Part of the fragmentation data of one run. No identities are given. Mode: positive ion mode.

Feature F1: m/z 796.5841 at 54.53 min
#m/z, I(rel) (%)
184.003, 100
184.969, 2
313.313, 1
613.601, 7
653.717, 1
654.721, 3
655.658, 12
672.708, 2
737.561, 58
738.544, 3
753.511, 3
763.726, 2
778.758, 1
779.710, 2

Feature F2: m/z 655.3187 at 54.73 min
#m/z, I(rel) (%)
165.134, 6
201.199, 6
203.101, 5
263.282, 9
281.298, 100
340.047, 39
341.332, 10
371.368, 18
413.299, 5
524.710, 9
597.680, 14
636.938, 26
637.694, 43
638.429, 100

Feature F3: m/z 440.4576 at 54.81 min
#m/z, I(rel) (%)
153.163, 5
267.197, 5
268.200, 6
283.337, 4
314.380, 5
342.405, 4
366.207, 13
381.399, 5
383.309, 6
387.713, 6
412.363, 4
420.475, 4
422.496, 100
423.412, 52

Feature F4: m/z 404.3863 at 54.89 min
#m/z, I(rel) (%)
165.190, 14
202.212, 20
271.066, 12
283.337, 20
329.255, 11
330.236, 34
341.296, 13
360.198, 10
369.342, 10
382.659, 12
386.425, 100
387.305, 78
387.963, 14
395.895, 13

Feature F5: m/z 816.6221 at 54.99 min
#m/z, I(rel) (%)
183.990, 22
184.969, 2
361.298, 4
456.491, 2
629.704, 2
630.753, 5
631.650, 100
675.601, 20
693.532, 1
718.580, 5
757.557, 6
758.672, 9
773.646, 2
798.668, 11

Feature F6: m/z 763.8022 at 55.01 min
#m/z, I(rel) (%)
120.966, 3
125.000, 3
164.009, 3
184.074, 100
185.077, 23
186.078, 17
187.081, 4
578.523, 6
601.519, 3
622.488, 1
623.502, 4
665.454, 2

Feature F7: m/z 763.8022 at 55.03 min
#m/z, I(rel) (%)
184.003, 26
184.996, 7
186.042, 5
376.278, 6
382.449, 61
577.515, 9
578.676, 100
622.911, 5
623.676, 61
641.595, 5
665.565, 6
705.701, 13
721.578, 74
745.849, 8

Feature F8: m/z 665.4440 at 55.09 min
#m/z, I(rel) (%)
183.946, 17
552.360, 12
553.347, 9
605.470, 15
607.702, 12
608.738, 16
609.482, 74
619.724, 9
629.856, 15
630.663, 45
647.004, 30
647.677, 100
648.649, 67
650.419, 8

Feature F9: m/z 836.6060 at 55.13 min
#m/z, I(rel) (%)
183.992, 100
185.000, 26
186.013, 10
207.953, 1
262.031, 9
553.584, 2
629.687, 2
651.632, 24
653.759, 2
713.611, 4
749.705, 7
754.751, 7
776.798, 3
777.729, 6

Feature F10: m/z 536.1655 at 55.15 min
#m/z, I(rel) (%)
147.066, 10
149.045, 56
167.056, 10
221.085, 14
223.064, 12
225.043, 4
239.096, 6
281.052, 100
299.062, 90
326.966, 11
341.018, 16
344.977, 21
359.029, 15
415.038, 59

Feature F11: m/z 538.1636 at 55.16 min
#m/z, I(rel) (%)
149.045, 88
151.042, 25
221.084, 16
281.051, 83
282.052, 41
283.049, 93
299.062, 75
300.062, 39
301.059, 91
343.016, 19
346.974, 28
361.026, 18
416.037, 18
417.035, 100

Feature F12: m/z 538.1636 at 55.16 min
#m/z, I(rel) (%)
281.050, 8
282.033, 4
283.046, 10
298.985, 4
300.111, 2
301.031, 4
504.209, 4
505.172, 44
519.634, 2
521.103, 100
521.989, 1

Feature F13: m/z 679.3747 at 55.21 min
#m/z, I(rel) (%)
151.077, 1
184.082, 3
207.156, 1
209.236, 1
223.248, 1
305.271, 20
322.025, 44
323.291, 100
371.086, 1
623.478, 4
660.567, 5
662.214, 76
662.918, 1

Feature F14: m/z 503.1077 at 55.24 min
#m/z, I(rel) (%)
147.066, 15
149.045, 100
167.055, 18
221.084, 22
239.095, 9
264.269, 3
281.051, 76
299.062, 69
326.966, 21
341.018, 19
344.977, 43
359.029, 18
399.005, 2
415.037, 48

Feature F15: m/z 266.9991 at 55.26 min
#m/z, I(rel) (%)
99.851, 3
184.874, 3
193.916, 3
223.979, 27
224.979, 100
239.825, 4
250.985, 5
253.063, 3
262.848, 3

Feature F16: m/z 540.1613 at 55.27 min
#m/z, I(rel) (%)
149.045, 65
151.042, 46
281.052, 33
282.052, 30
283.049, 100
284.049, 38
285.046, 39
299.062, 26
300.062, 26
301.060, 96
302.060, 35
303.057, 37
417.035, 29
419.033, 86

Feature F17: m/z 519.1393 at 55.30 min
#m/z, I(rel) (%)
147.065, 9
149.045, 77
167.055, 15
221.084, 18
223.064, 8
225.043, 7
239.094, 5
281.051, 100
299.062, 93
326.967, 15
341.017, 13
344.977, 31
359.029, 17
415.036, 30

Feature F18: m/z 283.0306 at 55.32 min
#m/z, I(rel) (%)
95.088, 18
107.008, 23
113.000, 15
133.042, 40
147.121, 15
177.216, 43
213.216, 18
223.105, 12
237.112, 55
247.243, 58
265.208, 100
266.171, 93
267.109, 35
267.933, 27

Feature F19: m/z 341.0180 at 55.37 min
#m/z, I(rel) (%)
81.024, 8
95.065, 7
159.078, 7
243.241, 8
253.205, 6
267.285, 9
281.320, 6
305.315, 6
306.344, 7
322.377, 7
323.253, 46
324.977, 93
325.994, 100
327.002, 8

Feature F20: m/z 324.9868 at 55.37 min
#m/z, I(rel) (%)
264.986, 1
265.989, 1
309.962, 1
324.987, 100

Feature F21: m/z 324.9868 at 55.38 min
#m/z, I(rel) (%)
125.161, 10
154.009, 4
179.202, 7
183.084, 4
195.094, 4
211.110, 6
217.138, 3
254.192, 4
255.272, 4
265.068, 18
267.143, 9
289.355, 7
307.372, 100
308.334, 9

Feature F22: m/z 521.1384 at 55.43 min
#m/z, I(rel) (%)
95.085, 5
109.102, 6
123.117, 4
135.116, 3
149.045, 5
252.269, 12
256.263, 3
264.269, 100
265.272, 24
282.280, 14
283.284, 3
465.385, 5
502.498, 8
503.501, 4

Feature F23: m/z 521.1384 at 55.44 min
#m/z, I(rel) (%)
151.107, 3
264.282, 75
280.352, 3
281.099, 16
282.207, 16
283.086, 22
299.108, 6
301.155, 11
463.517, 3
465.550, 3
491.698, 3
502.592, 96
503.606, 63
505.137, 100

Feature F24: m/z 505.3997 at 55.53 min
#m/z, I(rel) (%)
221.041, 11
239.114, 9
281.044, 52
282.054, 28
283.051, 84
299.078, 19
300.006, 13
301.058, 32
343.176, 11
414.911, 10
417.122, 53
445.411, 12
487.530, 100
488.595, 14

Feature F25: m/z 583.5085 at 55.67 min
#m/z, I(rel) (%)
201.224, 2
203.143, 3
269.268, 4
277.339, 3
279.306, 30
285.270, 4
425.518, 2
471.412, 9
491.596, 4
525.686, 2
527.490, 100
547.632, 3
564.797, 2
565.637, 13

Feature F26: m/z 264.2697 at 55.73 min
#m/z, I(rel) (%)
82.071, 16
93.076, 3
95.996, 2
109.039, 2
132.116, 100
133.105, 69
135.172, 3
140.106, 3
149.169, 2
172.197, 3
207.092, 2
246.226, 18
247.275, 9
248.040, 5

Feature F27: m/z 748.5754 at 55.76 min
#m/z, I(rel) (%)
184.032, 100
185.015, 26
185.998, 10
266.274, 3
364.297, 97
385.326, 39
386.234, 2
606.662, 2
607.727, 4
623.805, 2
624.734, 7
704.591, 14
705.586, 17
730.766, 15

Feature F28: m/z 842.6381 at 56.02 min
#m/z, I(rel) (%)
183.968, 6
387.458, 2
655.619, 5
656.679, 7
657.651, 100
664.187, 1
701.734, 4
744.550, 2
755.717, 2
766.803, 1
783.001, 6
783.725, 19
784.722, 13
824.721, 3

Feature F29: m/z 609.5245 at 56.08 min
#m/z, I(rel) (%)
187.134, 9
203.152, 8
269.242, 12
279.270, 100
281.126, 10
285.296, 12
287.332, 12
305.283, 47
355.210, 35
551.618, 27
553.417, 8
590.807, 16
591.670, 78
592.598, 17

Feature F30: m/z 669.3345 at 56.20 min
#m/z, I(rel) (%)
137.082, 1
151.051, 1
181.202, 1
195.195, 1
277.333, 12
294.707, 4
295.337, 100
340.055, 35
649.635, 2
650.853, 7
652.313, 89

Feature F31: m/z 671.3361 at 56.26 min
#m/z, I(rel) (%)
151.153, 8
166.960, 2
294.140, 3
297.352, 35
340.078, 16
341.135, 8
342.118, 27
543.956, 2
611.647, 1
636.657, 1
651.743, 2
652.544, 6
653.446, 19
654.379, 100

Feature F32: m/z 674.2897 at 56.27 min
#m/z, I(rel) (%)
281.301, 4
295.367, 8
311.315, 24
336.299, 5
339.228, 8
348.362, 6
364.334, 100
461.403, 4
616.671, 5
638.917, 4
646.867, 5
655.817, 8
656.663, 47
657.557, 31

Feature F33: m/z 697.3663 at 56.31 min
#m/z, I(rel) (%)
311.372, 16
452.401, 11
566.660, 6
571.648, 6
572.690, 25
573.646, 12
577.666, 17
599.594, 100
639.649, 7
653.640, 4
654.605, 6
678.753, 10
679.721, 32
680.688, 7

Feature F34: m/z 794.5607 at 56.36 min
#m/z, I(rel) (%)
125.000, 2
146.982, 10
184.074, 100
185.077, 15
186.078, 4
252.269, 2
264.269, 22
282.280, 2
589.520, 6
611.501, 16
632.635, 2
652.535, 2
653.548, 42
735.495, 10

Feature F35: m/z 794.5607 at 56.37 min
#m/z, I(rel) (%)
184.014, 24
185.000, 4
264.249, 10
611.578, 10
614.709, 16
616.745, 3
632.728, 5
651.666, 5
652.713, 31
653.661, 100
735.583, 41

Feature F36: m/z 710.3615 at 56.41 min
#m/z, I(rel) (%)
283.264, 10
530.600, 9
564.654, 10
585.533, 99
586.647, 100
611.785, 10
651.736, 9
652.716, 15
653.688, 13
664.918, 9
667.733, 8
675.625, 9
691.750, 9
692.818, 20

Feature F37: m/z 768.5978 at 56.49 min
#m/z, I(rel) (%)
184.020, 46
185.093, 2
585.569, 5
627.612, 100
628.231, 2
709.583, 23

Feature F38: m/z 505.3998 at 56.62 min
#m/z, I(rel) (%)
123.126, 7
195.098, 6
280.967, 8
365.432, 9
393.085, 7
439.503, 12
445.398, 6
449.542, 9
469.806, 10
477.550, 9
486.771, 16
487.516, 100
488.457, 20
497.287, 10

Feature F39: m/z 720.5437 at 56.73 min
#m/z, I(rel) (%)
184.016, 100
185.010, 14
186.012, 3
577.634, 9
578.633, 25
579.638, 74

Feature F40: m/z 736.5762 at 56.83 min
#m/z, I(rel) (%)
125.000, 2
184.074, 100
185.077, 25
186.078, 10
736.577, 4

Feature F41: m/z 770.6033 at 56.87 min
#m/z, I(rel) (%)
183.970, 100
184.978, 21
185.988, 6
482.454, 1
483.425, 2
586.606, 2
627.593, 7
628.638, 14
629.611, 73
671.683, 2
710.557, 9
711.570, 6
726.511, 2
727.663, 3

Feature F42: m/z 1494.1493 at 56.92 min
#m/z, I(rel) (%)
732.657, 1
734.625, 89
735.319, 2
748.716, 12
760.655, 100
761.690, 2
774.696, 13
884.714, 1
917.660, 5
943.699, 6
1434.644, 1
1435.303, 5

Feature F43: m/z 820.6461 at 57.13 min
#m/z, I(rel) (%)
183.969, 90
185.049, 1
508.518, 3
635.718, 2
637.661, 12
640.861, 2
651.762, 2
679.655, 100
756.733, 1
761.614, 37
762.733, 14
782.817, 2
783.756, 1

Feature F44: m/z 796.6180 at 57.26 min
#m/z, I(rel) (%)
184.013, 100
184.979, 14
185.997, 3
612.511, 2
613.581, 2
653.633, 7
654.710, 18
655.619, 79
736.567, 7
737.520, 4

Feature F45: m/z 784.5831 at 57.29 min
#m/z, I(rel) (%)
184.034, 24
578.703, 1
599.705, 3
600.649, 18
601.645, 7
723.880, 14
724.677, 100
725.589, 35

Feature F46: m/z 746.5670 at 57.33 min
#m/z, I(rel) (%)
184.009, 59
184.963, 3
577.725, 1
603.691, 9
604.714, 21
605.672, 100

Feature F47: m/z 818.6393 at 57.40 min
#m/z, I(rel) (%)
184.038, 53
184.915, 3
504.541, 3
631.742, 2
633.772, 26
635.731, 4
675.887, 2
677.776, 28
690.280, 3
720.808, 2
759.709, 45
760.780, 100
775.722, 12
800.946, 4

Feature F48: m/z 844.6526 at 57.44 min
#m/z, I(rel) (%)
183.971, 23
185.014, 4
478.507, 5
504.414, 5
658.855, 5
659.752, 42
661.610, 7
703.708, 30
784.782, 8
785.630, 53
786.728, 100
798.776, 2
801.617, 3
826.767, 15

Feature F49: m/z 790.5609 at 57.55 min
#m/z, I(rel) (%)
184.012, 100
185.020, 36
186.008, 23
187.018, 4
506.391, 1
524.498, 1
605.657, 39
607.620, 2
627.713, 2
649.624, 86
667.634, 7
730.712, 2
731.633, 40
747.616, 81

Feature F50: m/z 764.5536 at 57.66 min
#m/z, I(rel) (%)
184.024, 36
185.023, 19
186.030, 18
187.159, 3
280.321, 4
361.310, 3
378.320, 100
387.344, 50
404.438, 12
579.735, 4
609.732, 2
623.613, 4
705.707, 2
746.680, 19

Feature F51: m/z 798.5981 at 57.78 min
#m/z, I(rel) (%)
184.001, 100
185.045, 3
414.454, 2
505.384, 3
613.702, 3
615.611, 3
657.643, 13
675.662, 5
738.748, 6
739.577, 69
740.714, 2
755.577, 51
756.572, 2
780.913, 2

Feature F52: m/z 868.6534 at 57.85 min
#m/z, I(rel) (%)
95.085, 3
125.000, 4
146.982, 10
184.074, 100
246.088, 6
261.039, 3
504.346, 15
543.095, 3
600.507, 4
683.593, 6
685.417, 53
724.496, 3
783.575, 4
853.690, 3

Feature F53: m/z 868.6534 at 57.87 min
#m/z, I(rel) (%)
184.066, 4
504.471, 14
586.517, 14
683.763, 100
684.716, 4
685.675, 42
727.504, 3
781.783, 4
783.724, 32
808.755, 13
809.688, 28
810.792, 80
825.915, 6
850.840, 15

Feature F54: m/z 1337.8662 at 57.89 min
#m/z, I(rel) (%)
552.758, 33
553.671, 29
649.861, 35
760.892, 36
786.861, 100
787.889, 36
808.687, 51
828.234, 31
956.042, 39
971.036, 54
971.890, 63
972.968, 37
1195.484, 29
1321.063, 45

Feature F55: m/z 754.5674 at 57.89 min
#m/z, I(rel) (%)
120.966, 10
146.982, 7
164.008, 30
184.073, 15
364.262, 13
365.265, 17
366.267, 7
389.305, 49
390.309, 100
391.312, 79
571.468, 9
591.535, 22
613.515, 31
711.494, 16

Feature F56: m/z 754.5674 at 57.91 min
#m/z, I(rel) (%)
364.340, 82
365.341, 100
366.323, 53
389.373, 23
390.375, 50
391.381, 34
392.334, 2
571.690, 2
613.666, 23
694.674, 3
695.623, 14
711.625, 20
735.839, 5
736.716, 30

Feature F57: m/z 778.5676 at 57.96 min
#m/z, I(rel) (%)
294.307, 2
295.314, 3
385.299, 23
386.308, 38
387.312, 19
389.382, 26
390.304, 63
390.938, 2
392.329, 83
393.328, 100
394.315, 40
637.682, 4
759.627, 20
760.641, 36

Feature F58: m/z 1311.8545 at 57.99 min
#m/z, I(rel) (%)
503.981, 19
760.696, 89
825.794, 33
876.864, 29
946.706, 20
971.539, 22
1029.651, 28
1049.249, 18
1055.758, 52
1091.164, 77
1109.040, 57
1149.842, 26
1235.305, 31
1294.156, 100

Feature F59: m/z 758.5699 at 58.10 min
#m/z, I(rel) (%)
184.059, 55
294.332, 22
296.359, 1
574.599, 2
603.763, 2
617.689, 100
633.706, 1
659.787, 2
660.690, 1
697.625, 1
698.626, 12
699.575, 5
740.932, 1

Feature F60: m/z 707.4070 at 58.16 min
#m/z, I(rel) (%)
167.179, 1
184.049, 82
185.022, 8
237.182, 1
249.307, 1
322.074, 38
333.407, 28
351.378, 100
566.667, 2
583.674, 1
688.842, 5
690.335, 51

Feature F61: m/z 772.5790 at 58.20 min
#m/z, I(rel) (%)
184.046, 24
629.727, 9
630.737, 24
631.711, 100
712.691, 1
713.724, 2

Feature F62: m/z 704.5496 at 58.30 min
#m/z, I(rel) (%)
184.027, 14
339.347, 17
340.337, 26
341.336, 19
364.325, 70
365.332, 100
366.315, 55
390.341, 8
391.337, 12
392.369, 9
393.386, 3
563.647, 13
685.746, 4
686.685, 30

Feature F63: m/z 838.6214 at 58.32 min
#m/z, I(rel) (%)
183.987, 100
184.954, 30
186.046, 10
262.013, 5
391.170, 3
653.570, 24
655.714, 2
715.579, 15
756.748, 3
761.549, 7
778.751, 9
779.689, 14
791.693, 11
820.772, 3

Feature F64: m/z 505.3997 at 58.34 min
#m/z, I(rel) (%)
169.107, 32
179.204, 30
249.269, 23
267.281, 23
281.255, 42
351.394, 36
393.653, 25
445.431, 55
446.333, 27
447.530, 51
455.558, 30
486.687, 30
488.567, 100
496.917, 40

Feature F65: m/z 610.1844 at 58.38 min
#m/z, I(rel) (%)
149.045, 15
167.056, 3
221.085, 29
239.095, 11
267.000, 7
281.052, 17
285.010, 24
299.062, 16
344.977, 4
355.071, 100
400.985, 14
415.037, 10
418.996, 6
489.057, 2

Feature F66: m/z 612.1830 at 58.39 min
#m/z, I(rel) (%)
149.045, 23
221.085, 34
223.081, 13
239.095, 14
281.052, 17
283.049, 12
285.010, 24
287.007, 18
299.062, 16
355.071, 68
356.071, 48
357.068, 100
402.983, 18
417.036, 14

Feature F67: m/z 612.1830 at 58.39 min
#m/z, I(rel) (%)
221.057, 5
281.074, 5
282.078, 2
283.074, 3
355.146, 79
356.131, 71
357.104, 100
371.136, 4
372.143, 3
373.131, 5
578.132, 3
579.211, 8
594.042, 2
595.176, 4

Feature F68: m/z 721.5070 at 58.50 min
#m/z, I(rel) (%)
184.065, 100
185.234, 21
213.254, 13
493.388, 21
580.618, 20
597.676, 24
607.072, 5
630.939, 10
648.739, 7
663.703, 14
668.645, 4
703.760, 18
704.821, 7

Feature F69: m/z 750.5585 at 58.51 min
#m/z, I(rel) (%)
146.981, 11
164.008, 18
184.074, 100
185.077, 22
186.077, 10
387.291, 19
439.179, 8
497.150, 6
498.871, 5
587.531, 6
623.619, 5
632.820, 5
688.505, 6
707.505, 22

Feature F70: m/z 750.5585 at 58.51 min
#m/z, I(rel) (%)
184.036, 77
185.058, 12
361.396, 7
364.286, 40
387.416, 12
390.397, 20
392.419, 13
412.324, 10
609.703, 15
625.677, 49
626.700, 34
663.513, 39
707.653, 100
732.706, 13

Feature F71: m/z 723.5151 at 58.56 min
#m/z, I(rel) (%)
184.053, 2
269.727, 2
448.519, 2
551.516, 2
577.757, 2
599.641, 91
607.595, 3
608.542, 6
610.726, 1
625.828, 2
663.584, 44
664.574, 100
667.705, 2
705.788, 2

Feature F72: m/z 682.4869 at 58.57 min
#m/z, I(rel) (%)
465.442, 9
478.455, 7
504.506, 6
535.525, 12
537.743, 8
555.017, 9
562.773, 14
583.600, 6
584.608, 6
610.186, 8
622.756, 8
664.734, 31
665.565, 100
666.552, 6

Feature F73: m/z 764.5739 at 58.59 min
#m/z, I(rel) (%)
183.979, 100
184.983, 46
186.045, 31
378.309, 68
387.351, 28
579.640, 9
584.686, 45
586.733, 10
602.670, 15
623.580, 8
663.531, 13
664.526, 16
665.632, 22
746.688, 10

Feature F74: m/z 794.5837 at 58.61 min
#m/z, I(rel) (%)
183.996, 67
607.589, 1
652.732, 2
653.625, 100
663.514, 10
734.594, 1
735.644, 3
750.613, 1

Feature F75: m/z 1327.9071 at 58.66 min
#m/z, I(rel) (%)
439.274, 9
440.262, 7
495.306, 27
496.307, 30
497.303, 9
551.392, 24
552.408, 26
553.389, 9
607.424, 26
608.442, 29
609.502, 18
663.504, 54
664.527, 100
665.521, 60

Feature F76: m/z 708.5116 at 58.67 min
#m/z, I(rel) (%)
178.078, 2
184.072, 2
439.204, 10
440.207, 13
495.267, 50
496.269, 100
542.035, 2
545.062, 2
551.329, 21
552.332, 65
567.571, 2
607.389, 3
608.394, 16
664.445, 3

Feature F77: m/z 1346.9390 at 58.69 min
#m/z, I(rel) (%)
626.846, 14
683.657, 38
690.684, 12
732.897, 18
756.607, 16
762.576, 57
822.163, 37
956.922, 65
980.951, 48
982.931, 100
1144.045, 76
1155.328, 42
1269.475, 37
1330.227, 24

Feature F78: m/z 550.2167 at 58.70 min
#m/z, I(rel) (%)
149.045, 32
221.084, 100
225.043, 36
239.095, 41
253.272, 9
264.269, 78
265.272, 81
281.051, 19
282.279, 13
283.282, 15
295.103, 36
299.062, 18
355.071, 11
369.122, 30

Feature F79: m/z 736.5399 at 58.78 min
#m/z, I(rel) (%)
125.001, 3
184.074, 100
185.077, 25
186.078, 11
294.316, 11
295.319, 13
296.324, 2
495.251, 2
551.333, 2
607.392, 2

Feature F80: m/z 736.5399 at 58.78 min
#m/z, I(rel) (%)
184.008, 100
185.029, 26
185.969, 7
295.315, 26
312.352, 1
449.398, 1
479.409, 1
607.547, 4
663.531, 58
692.712, 1
701.720, 1
718.037, 2
718.798, 2

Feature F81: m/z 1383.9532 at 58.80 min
#m/z, I(rel) (%)
795.745, 11
868.852, 15
877.910, 8
1020.994, 81
1021.955, 70
1022.676, 6
1143.700, 14
1182.983, 100
1184.071, 29
1189.964, 6
1297.285, 9
1333.218, 8
1350.928, 8
1369.164, 9

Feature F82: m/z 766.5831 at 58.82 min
#m/z, I(rel) (%)
102.128, 17
103.131, 5
121.101, 2
164.008, 3
184.074, 64
264.269, 13
280.300, 4
377.305, 12
378.277, 17
389.305, 100
625.512, 8
668.476, 5
707.499, 6
766.586, 3

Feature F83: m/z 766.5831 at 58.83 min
#m/z, I(rel) (%)
184.021, 7
264.311, 6
280.332, 4
377.399, 5
378.305, 100
389.369, 46
390.376, 10
586.705, 8
611.706, 3
625.669, 35
668.697, 6
707.600, 12
723.659, 4
748.665, 16

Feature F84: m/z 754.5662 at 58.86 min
#m/z, I(rel) (%)
295.329, 2
361.299, 17
362.326, 29
363.328, 16
365.431, 2
392.360, 76
393.362, 100
394.347, 55
571.735, 1
613.633, 36
694.692, 1
695.684, 12
735.679, 7
736.672, 27

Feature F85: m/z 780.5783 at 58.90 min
#m/z, I(rel) (%)
95.085, 4
146.982, 6
184.073, 57
294.316, 4
295.319, 5
387.289, 53
388.293, 100
389.296, 66
392.292, 13
393.296, 17
394.299, 9
597.485, 11
639.578, 5
721.473, 5

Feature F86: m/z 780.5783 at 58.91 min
#m/z, I(rel) (%)
184.101, 2
387.396, 26
388.389, 43
389.377, 26
391.454, 4
392.407, 76
393.408, 100
394.380, 46
597.677, 2
638.899, 3
639.742, 21
721.649, 12
761.735, 9
762.734, 26

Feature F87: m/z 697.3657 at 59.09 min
#m/z, I(rel) (%)
209.188, 2
305.343, 17
323.373, 100
340.068, 25
678.371, 1
679.211, 4
680.390, 54

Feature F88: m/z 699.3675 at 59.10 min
#m/z, I(rel) (%)
137.053, 1
165.135, 1
179.177, 1
181.202, 2
323.318, 100
324.316, 44
325.405, 52
340.057, 21
341.053, 11
342.018, 20
568.602, 1
680.133, 4
681.490, 33
682.407, 88

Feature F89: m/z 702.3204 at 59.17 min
#m/z, I(rel) (%)
95.085, 3
97.101, 3
109.101, 4
121.101, 4
240.222, 2
265.254, 3
266.285, 7
285.250, 2
311.258, 12
313.275, 11
339.289, 100
364.262, 16
417.772, 2
702.322, 53

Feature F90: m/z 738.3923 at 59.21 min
#m/z, I(rel) (%)
184.137, 11
185.083, 13
361.368, 40
482.505, 9
597.713, 10
613.719, 14
614.747, 60
640.703, 7
663.635, 17
665.623, 8
679.686, 23
695.703, 100
720.785, 25
721.780, 16

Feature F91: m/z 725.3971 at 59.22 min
#m/z, I(rel) (%)
361.401, 6
364.330, 27
365.370, 15
386.347, 7
599.633, 7
600.679, 81
601.738, 26
605.774, 13
627.707, 100
666.657, 57
681.599, 58
682.617, 23
706.995, 8
707.869, 11

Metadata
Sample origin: Homo sapiens
Instrument: LTQ Orbitrap Velos
Sample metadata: time: 0 h; material: primary lung fibroblasts; treatment: mock infection (no virus); method: lipidomics LC-MS/MS, positive mode, HSS T3, LTQ Orbitrap Velos
Data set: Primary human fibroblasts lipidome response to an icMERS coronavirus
